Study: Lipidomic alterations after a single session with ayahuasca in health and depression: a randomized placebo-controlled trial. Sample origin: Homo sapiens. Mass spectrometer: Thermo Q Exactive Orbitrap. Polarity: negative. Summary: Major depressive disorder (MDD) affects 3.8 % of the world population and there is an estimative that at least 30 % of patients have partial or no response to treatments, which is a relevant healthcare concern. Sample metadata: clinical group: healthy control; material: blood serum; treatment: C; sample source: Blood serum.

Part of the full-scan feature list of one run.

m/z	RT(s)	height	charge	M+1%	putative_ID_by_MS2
124.9914	46	1.6e6	-	-
250.9816	46	1.5e6	-	-
441.2629	46	1.3e6	1	33
212.9283	46	1.0e6	-	-
132.8679	46	1.0e6	-	-
280.9739	46	9.7e5	-	-
268.8010	46	8.9e5	-	-
134.8947	46	7.3e5	-	-
256.9195	46	7.0e5	-	-
118.9696	46	6.5e5	-	-
134.8652	46	6.1e5	-	-
130.9573	46	6.0e5	-	-
266.8040	46	5.9e5	-	-
270.7981	46	5.8e5	-	-
188.0354	46	5.7e5	-	-
254.8822	46	5.0e5	-	-
152.8837	46	4.8e5	-	-
252.8841	46	4.2e5	-	-
286.9120	47	1.7e7	-	-
288.9090	47	7.0e6	-	-
364.8891	47	4.1e6	1	17
313.9310	47	3.1e6	-	-
287.9116	47	2.4e6	-	-
268.9015	47	1.0e6	-	-
289.9084	47	9.3e5	-	-
442.8666	47	9.1e5	-	-
334.8966	47	8.8e5	-	-
370.8687	47	8.3e5	-	-
290.9059	47	6.3e5	-	-
444.8636	47	5.4e5	-	-
346.8788	48	8.7e5	-	-
328.9589	48	8.0e5	-	-
348.8755	48	4.5e5	-	-
119.9470	49	1.8e6	-	-
121.9441	49	5.0e5	-	-
141.0113	52	4.9e5	-	-
293.1759	52	7.7e5	1	19
325.1842	54	1.9e6	1	17	C18H29O3S-
311.1688	54	1.9e6	1	18
297.1530	54	6.1e5	1	21
137.0276	54	5.5e5	-	-
141.0532	54	5.4e5	-	-
314.9280	54	1.5e6	-	-
374.8945	54	1.1e6	1	22
339.1999	54	6.2e5	1	20
292.9460	54	5.5e5	-	-
274.9718	54	4.1e5	-	-
310.9022	55	1.9e6	-	-
292.8916	55	1.6e6	-	-
434.8613	55	5.5e5	1	34
355.9779	55	5.3e5	-	-
414.8871	55	5.2e5	1	22
215.0328	57	1.1e7	1	6
179.0561	57	2.8e6	1	7
242.0518	57	2.5e6	1	7	C6H12NO9-
161.0455	57	6.0e5	-	-
143.1077	58	1.4e6	-	-	C8H15O2-
269.0882	58	6.2e5	1	14	C9H17O9-
305.0234	59	2.3e6	1	9
387.0262	59	7.3e5	-	-
124.0074	59	5.5e5	-	-
174.0020	59	5.5e5	-	-
435.2025	62	3.2e6	1	26	C23H31O8-
411.1580	62	6.4e5	1	23
438.1770	62	4.9e5	-	-
180.0666	63	5.8e5	-	-
477.2130	65	6.7e5	1	29
203.0827	66	4.6e5	-	-
164.0717	69	4.6e5	-	-	C9H10NO2-
130.0874	70	1.1e6	1	7
145.0618	74	5.7e5	-	-	C5H9N2O3-
339.1999	81	4.9e5	1	23
156.9908	83	4.5e6	1	4
143.1077	90	1.2e6	-	-	C8H15O2-
209.9690	98	4.2e5	-	-
391.9084	106	5.1e5	-	-
468.2817	108	8.0e5	-	-
143.1077	112	1.3e6	-	-	C8H15O2-
141.0106	113	8.5e5	-	-
396.9308	114	7.5e5	-	-
276.9431	114	5.4e5	-	-
403.0000	114	4.2e5	-	-
141.0170	115	1.5e8	1	4
305.0231	115	1.3e7	1	9
223.0200	115	1.2e7	1	6
387.0262	115	6.2e6	1	10
127.0013	115	4.8e6	1	3
254.9611	115	2.3e6	-	-
469.0292	115	2.0e6	1	12
291.0075	115	1.0e6	1	6
336.9642	115	8.6e5	1	10
551.0325	115	7.8e5	1	16
373.0103	115	7.8e5	-	-
358.9459	115	7.2e5	1	14
143.9913	115	6.1e5	-	-
381.0092	115	5.7e5	-	-
418.9672	115	5.5e5	1	17
209.0044	115	5.1e5	-	-
440.9493	115	4.7e5	1	23
418.9130	115	5.2e5	1	18
146.9660	118	2.2e7	-	-
119.9470	118	1.2e6	-	-
119.9470	122	9.9e5	-	-
434.8614	125	4.3e5	-	-
143.1077	126	1.3e6	-	-	C8H15O2-
277.2174	126	5.3e5	1	20
227.2017	132	1.4e6	1	15	C14H27O2-
143.1077	135	1.2e6	-	-	C8H15O2-
143.1077	145	1.2e6	-	-	C8H15O2-
142.0202	146	1.8e6	-	-
253.2174	150	1.8e6	1	19
142.0202	150	1.9e6	-	-
292.9460	162	5.6e5	-	-
292.8917	166	1.7e6	-	-
142.0205	166	1.6e6	-	-
142.0202	167	1.7e6	-	-
310.9022	169	1.8e6	-	-
234.9216	170	5.6e5	-	-
143.1077	174	1.2e6	-	-	C8H15O2-
232.9247	179	5.5e6	-	-
279.2330	179	6.5e6	1	18
370.8688	180	8.0e5	-	-
233.9242	181	8.0e5	-	-
355.9779	183	4.4e5	-	-
235.9536	189	1.2e6	-	-
456.9955	199	8.2e5	-	-
216.9921	199	5.1e5	-	-
218.0063	200	4.8e6	-	-
202.9875	200	3.2e6	1	6
374.9922	200	2.9e6	-	-
201.0256	201	2.7e7	1	10
236.9923	201	3.5e6	-	-
283.0287	201	2.4e6	1	17
218.9992	201	5.7e5	-	-
270.9262	201	5.5e5	-	-
217.0140	201	5.4e5	-	-
441.0178	201	4.4e5	1	27
286.9121	201	2.1e6	-	-
187.0099	201	1.2e6	1	11
364.8892	201	6.1e5	-	-
254.9487	202	2.0e6	-	-
220.9959	202	1.4e6	-	-
237.9924	202	5.7e5	-	-
238.9895	203	5.8e5	-	-
255.9487	203	4.2e5	-	-
203.0231	204	3.6e6	-	-
359.0148	204	2.3e6	1	20
391.9083	205	8.9e5	-	-
219.0070	205	8.2e5	-	-
300.0095	205	4.7e5	-	-
208.9347	206	2.2e6	-	-
288.9091	206	9.0e5	-	-
313.9311	208	2.6e6	-	-
210.9318	221	8.1e5	-	-
167.9318	228	3.4e6	-	-
209.9691	228	5.1e5	-	-
143.1077	232	1.3e6	-	-	C8H15O2-
255.2331	239	1.2e7	1	16
127.0013	263	1.2e6	-	-
281.2487	264	1.3e7	1	19
363.2519	264	5.3e5	1	28
377.2365	265	6.0e5	1	21
143.1077	276	1.4e6	-	-	C8H15O2-
816.5771	284	5.6e5	-	-	PC 34:2, C42H80NO8P [M+CH3COO]-
169.9288	293	1.1e6	-	-
269.2489	296	5.9e5	-	-
127.0013	299	1.3e6	-	-
389.2911	312	1.4e6	1	23
695.3124	313	1.2e6	1	39
142.0203	317	1.7e6	-	-
143.1077	318	1.4e6	-	-	C8H15O2-
112.9857	325	8.8e5	-	-
389.2912	326	3.0e7	1	24
365.2465	326	2.2e6	1	22
375.2754	326	6.7e5	1	21
124.9914	327	8.6e5	-	-
578.3465	336	6.5e5	1	28
283.2644	352	9.7e6	1	20
143.1077	355	1.3e6	-	-	C8H15O2-
554.3465	421	1.9e6	1	29
417.3224	425	8.0e5	1	32	C23H45O6-
417.3223	447	1.9e7	1	24
393.2779	447	1.5e6	1	23
403.3067	447	4.6e5	1	32
142.0202	449	1.6e6	-	-
279.9181	464	4.3e5	-	-
143.1077	467	1.4e6	-	-	C8H15O2-
547.2614	480	7.3e5	-	-
546.2592	483	2.2e6	-	-
762.5854	484	9.5e5	1	32
520.2415	484	5.2e5	-	-
469.2841	487	1.1e7	-	-
761.5819	487	1.9e6	-	-
842.5923	487	1.1e6	1	49
521.2373	487	6.1e5	-	-
686.5691	487	5.4e5	-	-
844.6083	487	1.1e6	-	-	PC 36:2, C44H84NO8P [M+CH3COO]-
490.2512	490	5.4e5	-	-
845.6118	493	5.7e5	-	-
468.2819	494	3.9e7	-	-
